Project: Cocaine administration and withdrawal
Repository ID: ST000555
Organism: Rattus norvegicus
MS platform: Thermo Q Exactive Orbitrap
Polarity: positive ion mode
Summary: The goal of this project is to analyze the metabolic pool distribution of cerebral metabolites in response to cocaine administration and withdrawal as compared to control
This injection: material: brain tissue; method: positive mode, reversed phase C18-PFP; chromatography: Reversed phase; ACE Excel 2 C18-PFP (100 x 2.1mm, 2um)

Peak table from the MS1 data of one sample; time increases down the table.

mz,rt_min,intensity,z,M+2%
657.5,2.07,5.3e4,-,-
329.5,2.07,3.7e4,-,-
551.0,2.07,3.6e4,1,-
290.5,2.07,3.0e4,-,-
368.1,2.09,8.5e4,1,-
185.3,2.09,7.6e4,-,-
238.2,2.09,5.0e4,-,-
509.7,2.09,4.2e4,1,-
237.2,2.09,3.5e4,-,-
646.1,2.09,3.1e4,-,-
152.1,2.10,5.7e4,-,-
259.2,2.11,2.8e4,-,-
180.2,2.12,9.1e4,-,-
357.3,2.12,4.6e4,-,-
295.1,2.12,3.8e4,1,23
280.1,2.12,3.2e4,-,-
374.1,2.13,3.1e4,-,-
258.8,2.13,4.1e4,-,-
218.1,2.13,3.1e4,-,-
203.1,2.14,3.1e4,-,-
268.1,2.14,2.9e4,-,-
228.2,2.15,3.7e4,-,-
204.2,2.15,3.0e4,-,-
288.1,2.15,2.7e4,-,-
253.2,2.15,6.0e4,-,-
183.1,2.15,2.6e4,-,-
404.3,2.17,7.3e4,-,-
301.3,2.17,5.3e4,-,-
436.0,2.17,4.9e4,1,21
192.2,2.17,4.6e4,-,-
193.2,2.17,4.0e4,-,-
378.1,2.17,3.2e4,-,-
269.8,2.17,3.0e4,-,-
589.0,2.17,2.7e4,-,-
208.2,2.18,7.6e4,-,-
929.0,2.18,3.5e4,1,-
403.1,2.18,3.5e4,-,-
264.9,2.19,6.2e4,-,-
743.4,2.19,5.2e4,1,-
339.0,2.19,2.8e4,-,-
399.3,2.19,9.1e4,-,-
397.9,2.19,5.2e4,-,-
265.9,2.19,4.7e4,-,-
335.8,2.19,3.4e4,-,-
372.1,2.19,3.3e4,-,-
83.0,2.19,3.0e4,-,-
431.0,2.20,1.1e5,1,-
819.2,2.20,7.5e4,1,-
869.9,2.20,3.8e4,1,21
373.0,2.20,3.8e4,-,-
318.1,2.20,3.4e4,-,-
348.9,2.20,3.3e4,-,-
666.1,2.20,3.2e4,-,-
706.8,2.20,2.8e4,-,-
426.9,2.20,2.8e4,-,-
223.2,2.20,7.6e4,-,-
471.9,2.20,5.8e4,1,26
443.1,2.20,3.8e4,-,-
707.2,2.20,3.8e4,-,-
391.2,2.20,3.6e4,1,-
507.8,2.20,3.2e4,-,-
321.9,2.20,2.6e4,-,-
281.1,2.21,9.4e4,-,-
471.7,2.21,6.9e4,1,21
117.2,2.21,6.2e4,-,-
350.9,2.21,3.2e4,-,-
134.1,2.21,3.2e4,-,-
239.2,2.22,7.9e4,-,-
261.2,2.22,6.7e4,-,-
164.1,2.23,6.4e4,-,-
147.1,2.23,5.3e4,-,-
456.5,2.23,4.0e4,-,-
457.4,2.23,3.2e4,-,-
442.0,2.25,3.7e4,-,-
464.9,2.25,8.6e4,1,21
295.1,2.25,7.0e4,-,-
696.6,2.25,3.0e4,1,-
267.1,2.25,2.7e4,-,-
168.2,2.26,5.8e4,-,-
316.3,2.27,1.1e5,1,7
301.3,2.27,9.4e4,1,-
229.2,2.28,6.1e4,-,-
246.0,2.28,2.8e4,-,-
764.5,2.29,8.0e4,1,-
481.9,2.29,3.8e4,-,-
253.3,2.30,3.0e4,-,-
300.3,2.31,7.2e4,-,-
292.4,2.31,3.2e4,-,-
222.1,2.32,3.9e4,-,-
243.0,2.32,2.7e4,-,-
306.2,2.33,6.5e4,1,-
356.1,2.33,3.8e4,-,-
225.1,2.33,2.8e4,-,-
194.2,2.34,7.7e4,-,-
129.2,2.34,4.2e4,-,-
925.2,2.34,4.9e4,-,-
176.1,2.34,4.3e4,-,-
159.1,2.34,3.4e4,-,-
234.0,2.34,2.8e4,-,-
172.1,2.35,5.6e4,-,-
469.2,2.35,5.4e4,1,-
295.2,2.35,4.9e4,-,-
137.2,2.35,3.4e4,-,-
571.9,2.35,2.8e4,-,-
144.2,2.36,4.5e4,-,-
173.0,2.36,3.4e4,-,-
213.9,2.36,3.4e4,-,-
440.9,2.37,6.1e4,1,19
653.9,2.37,4.3e4,-,-
80.3,2.37,3.3e4,-,-
975.8,2.37,6.5e4,-,-
697.3,2.37,4.6e4,-,-
610.3,2.37,4.1e4,-,-
542.7,2.37,3.4e4,-,-
292.3,2.37,2.9e4,-,-
248.1,2.38,4.0e4,-,-
955.8,2.38,3.0e4,1,-
597.9,2.39,3.7e4,-,-
683.2,2.39,2.6e4,1,-
686.2,2.39,4.4e4,-,-
704.0,2.39,2.8e4,-,-
797.0,2.39,2.8e4,-,-
262.2,2.40,1.0e5,1,-
87.2,2.41,5.8e4,-,-
527.0,2.41,4.6e4,-,-
395.4,2.41,4.5e4,-,-
523.0,2.41,3.4e4,1,-
813.2,2.42,8.8e4,-,-
375.1,2.42,8.8e4,1,-
413.1,2.42,7.5e4,-,-
976.2,2.42,4.4e4,-,-
512.2,2.42,3.7e4,1,-
813.8,2.43,8.0e4,-,-
812.9,2.43,6.4e4,-,-
650.7,2.43,4.8e4,-,-
694.0,2.43,3.0e4,-,-
161.1,2.43,3.0e4,-,-
224.1,2.44,7.5e4,-,-
283.2,2.44,6.2e4,-,-
305.2,2.44,5.0e4,-,-
177.0,2.44,4.0e4,-,-
241.0,2.44,3.8e4,-,-
482.5,2.44,3.7e4,1,-
669.5,2.44,2.7e4,-,-
261.1,2.44,1.2e5,-,-
314.2,2.44,1.2e5,1,-
477.2,2.44,7.1e4,1,-
237.1,2.44,4.6e4,1,-
254.0,2.44,3.0e4,-,-
610.6,2.44,3.0e4,-,-
642.9,2.44,2.7e4,1,-
259.2,2.44,2.7e4,-,-
794.4,2.45,5.0e4,1,-
354.1,2.46,5.3e4,-,-
494.5,2.46,3.6e4,-,-
819.9,2.46,4.0e4,-,-
762.1,2.46,3.3e4,-,-
649.6,2.46,2.9e4,-,-
761.4,2.47,9.3e4,-,-
206.1,2.47,7.1e4,-,-
218.1,2.47,4.1e4,-,-
435.8,2.47,2.7e4,-,-
95.3,2.48,6.5e4,-,-
307.1,2.48,5.5e4,1,-
653.3,2.48,2.8e4,-,-
329.1,2.48,2.6e4,-,-
469.6,2.48,1.2e5,-,-
312.2,2.48,3.1e4,-,-
746.4,2.49,4.2e4,-,-
703.7,2.49,4.1e4,-,-
983.5,2.49,3.3e4,-,-
162.1,2.49,3.2e4,-,-
330.1,2.49,2.8e4,-,-
458.2,2.49,2.7e4,-,-
199.0,2.50,6.3e4,-,-
348.1,2.50,4.6e4,-,-
143.2,2.50,3.5e4,-,-
775.2,2.50,2.7e4,-,-
179.1,2.51,4.3e4,-,-
214.1,2.51,3.6e4,-,-
305.3,2.51,3.5e4,-,-
621.8,2.51,2.7e4,-,-
797.4,2.51,8.9e4,-,-
402.5,2.51,3.6e4,-,-
479.1,2.51,3.2e4,-,-
414.1,2.52,1.1e5,-,-
364.2,2.52,7.2e4,-,-
300.0,2.52,7.1e4,-,-
436.8,2.52,3.9e4,-,-
855.5,2.52,3.6e4,-,-
301.0,2.52,2.8e4,-,-
361.1,2.53,1.0e5,-,-
552.8,2.53,9.5e4,-,-
557.6,2.53,8.3e4,-,-
390.1,2.53,6.7e4,-,-
445.9,2.53,6.3e4,-,-
254.2,2.53,5.6e4,1,-
442.3,2.53,5.3e4,-,-
440.0,2.53,5.2e4,-,-
443.3,2.53,5.2e4,-,-
365.7,2.53,5.2e4,-,-
556.7,2.53,4.7e4,-,-
439.0,2.53,4.5e4,-,-
192.2,2.53,4.5e4,-,-
435.4,2.53,4.4e4,-,-
249.2,2.53,4.4e4,-,-
362.2,2.53,4.1e4,-,-
796.9,2.53,4.0e4,-,-
451.7,2.53,3.9e4,-,-
434.1,2.53,3.7e4,-,-
230.1,2.53,3.6e4,-,-
516.8,2.53,3.3e4,-,-
273.0,2.53,3.3e4,-,-
483.2,2.53,3.3e4,-,-
285.1,2.53,3.2e4,-,-
681.7,2.53,3.1e4,-,-
554.8,2.53,3.1e4,-,-
529.6,2.53,3.0e4,-,-
689.1,2.53,2.9e4,-,-
271.0,2.53,2.8e4,-,-
349.2,2.53,2.7e4,-,-
279.2,2.53,2.7e4,-,-
581.1,2.53,6.4e4,-,-
630.4,2.53,6.2e4,1,-
583.1,2.53,5.4e4,-,-
649.0,2.53,4.7e4,1,-
366.1,2.53,4.4e4,-,-
356.4,2.53,4.0e4,-,-
559.5,2.53,4.0e4,-,-
452.5,2.53,3.5e4,-,-
579.1,2.53,3.5e4,1,-
592.8,2.53,3.5e4,-,-
286.0,2.53,3.4e4,-,-
258.1,2.53,3.4e4,-,-
655.5,2.53,3.1e4,1,-
439.3,2.53,2.9e4,-,-
774.6,2.53,2.7e4,-,-
531.3,2.53,2.7e4,-,-
436.1,2.53,2.6e4,-,-
441.2,2.53,2.6e4,-,-
257.2,2.53,2.6e4,-,-
374.9,2.54,1.2e5,1,-
536.0,2.54,1.1e5,1,14
596.6,2.54,9.2e4,-,-
335.0,2.54,9.1e4,-,-
418.1,2.54,8.2e4,1,-
724.7,2.54,8.0e4,-,-
167.1,2.54,7.7e4,-,-
367.2,2.54,6.5e4,-,-
723.8,2.54,5.7e4,-,-
648.5,2.54,5.6e4,-,-
584.1,2.54,5.3e4,-,-
586.9,2.54,4.4e4,-,-
577.9,2.54,4.4e4,-,-
82.9,2.54,3.7e4,-,-
380.2,2.54,3.1e4,-,-
743.1,2.54,3.0e4,-,-
640.1,2.54,3.0e4,1,-
280.3,2.54,2.9e4,-,-
299.2,2.54,2.9e4,-,-
803.1,2.54,2.8e4,1,-
597.7,2.55,7.9e4,-,-
601.7,2.55,7.7e4,1,-
591.1,2.55,7.2e4,-,-
274.0,2.55,7.0e4,1,-
598.7,2.55,6.3e4,1,-
588.9,2.55,5.4e4,-,-
576.9,2.55,5.3e4,-,-
374.1,2.55,5.0e4,-,-
384.4,2.55,4.6e4,-,-
728.1,2.55,3.9e4,-,-
813.9,2.55,3.3e4,-,-
560.9,2.55,3.2e4,-,-
773.5,2.55,3.1e4,-,-
772.7,2.55,2.6e4,-,-
695.8,2.55,2.6e4,1,-
444.8,2.56,1.0e5,-,-
592.0,2.56,6.8e4,1,-
589.9,2.56,5.9e4,-,-
657.4,2.56,4.4e4,-,-
245.0,2.56,4.2e4,-,-
616.7,2.56,2.8e4,-,-
252.0,2.56,2.8e4,-,-
456.4,2.56,2.6e4,-,-
606.0,2.56,1.2e5,1,-
207.2,2.56,1.1e5,-,-
301.9,2.56,7.0e4,-,-
110.2,2.56,6.4e4,-,-
217.1,2.56,6.3e4,-,-
605.1,2.56,5.7e4,-,-
444.0,2.56,5.4e4,-,-
938.4,2.56,4.8e4,-,-
653.1,2.56,4.6e4,1,-
658.2,2.56,4.4e4,-,-
246.1,2.56,4.2e4,1,-
599.3,2.56,4.0e4,-,-
778.5,2.56,3.8e4,1,-
849.9,2.56,3.5e4,-,-
622.8,2.56,3.4e4,-,-
790.6,2.56,3.2e4,-,-
413.2,2.56,3.2e4,-,-
594.0,2.56,3.1e4,-,-
569.0,2.56,3.1e4,-,-
431.3,2.56,3.0e4,-,-
614.8,2.56,2.9e4,-,-
774.2,2.56,2.9e4,-,-
615.8,2.56,2.9e4,-,-
422.1,2.56,2.9e4,-,-
244.1,2.56,2.7e4,-,-
617.5,2.56,2.6e4,-,-
316.0,2.57,1.1e5,1,24
707.6,2.57,7.5e4,-,-
611.8,2.57,6.8e4,1,-
291.2,2.57,3.0e4,-,-
938.0,2.57,3.0e4,-,-
814.6,2.57,2.9e4,-,-
703.1,2.57,2.8e4,-,-
481.0,2.57,2.8e4,-,-
831.9,2.57,2.7e4,1,-
325.3,2.57,2.7e4,-,-
808.2,2.57,2.6e4,-,-
584.2,2.58,9.4e4,1,-
585.5,2.58,6.9e4,-,-
611.2,2.58,4.0e4,-,-
393.2,2.58,3.6e4,-,-
399.1,2.58,3.5e4,-,-
828.5,2.58,2.8e4,-,-
319.3,2.58,2.7e4,-,-
401.0,2.58,1.0e5,-,-
566.6,2.58,9.1e4,-,-
710.8,2.58,8.7e4,-,-
612.2,2.58,6.8e4,-,-
524.0,2.58,6.1e4,-,-
909.2,2.58,3.8e4,-,-
400.0,2.59,1.1e5,-,-
947.5,2.59,1.1e5,1,-
195.1,2.59,8.7e4,-,-
607.6,2.59,7.3e4,-,-
158.2,2.59,4.9e4,-,-
709.3,2.59,4.3e4,-,-
763.8,2.59,3.3e4,-,-
722.5,2.59,3.0e4,-,-
908.6,2.60,5.5e4,-,-
486.1,2.60,4.2e4,-,-
712.3,2.60,3.6e4,-,-
610.7,2.60,2.6e4,-,-
413.9,2.60,9.6e4,-,-
717.5,2.60,6.7e4,-,-
756.2,2.60,6.5e4,-,-
311.3,2.60,6.5e4,-,-
333.0,2.60,5.9e4,1,-
663.6,2.60,4.9e4,-,-
312.3,2.60,4.6e4,-,-
356.4,2.60,3.2e4,-,-
570.4,2.60,3.2e4,-,-
194.1,2.61,8.4e4,-,-
595.2,2.61,2.6e4,-,-
568.9,2.63,8.4e4,1,-
295.2,2.63,7.8e4,1,14
720.2,2.63,5.7e4,-,-
526.3,2.63,4.8e4,-,-
911.1,2.63,4.3e4,-,-
965.9,2.63,3.7e4,1,-
519.0,2.63,3.0e4,-,-
872.1,2.63,2.9e4,1,-
920.7,2.63,2.8e4,-,-
725.1,2.63,1.0e5,-,-
327.2,2.63,4.1e4,1,-
775.3,2.63,4.0e4,-,-
173.1,2.63,4.0e4,-,-
600.4,2.63,3.8e4,-,-
209.2,2.63,3.5e4,-,-
966.3,2.63,3.1e4,-,-
349.3,2.63,3.0e4,-,-
375.1,2.64,6.9e4,1,-
899.9,2.64,3.6e4,-,-
557.6,2.64,3.3e4,-,-
530.6,2.64,2.6e4,-,-
582.4,2.64,2.6e4,-,-
834.7,2.65,1.1e5,-,-
757.1,2.65,6.5e4,1,-
650.8,2.65,4.3e4,-,-
651.7,2.65,3.1e4,-,-
175.1,2.65,2.6e4,-,-
627.6,2.65,7.9e4,-,-
765.4,2.65,7.8e4,-,-
757.6,2.65,6.1e4,-,-
784.4,2.65,5.7e4,-,-
224.1,2.65,4.0e4,-,-
809.0,2.65,3.6e4,-,-
391.2,2.65,3.0e4,-,-
403.2,2.66,4.2e4,-,-
251.1,2.67,7.9e4,-,-
267.9,2.67,6.7e4,1,26
564.5,2.67,4.1e4,-,-
587.8,2.67,4.0e4,-,-
670.6,2.67,3.9e4,-,-
489.2,2.67,3.3e4,1,-
123.1,2.67,3.1e4,-,-
302.2,2.67,1.1e5,1,-
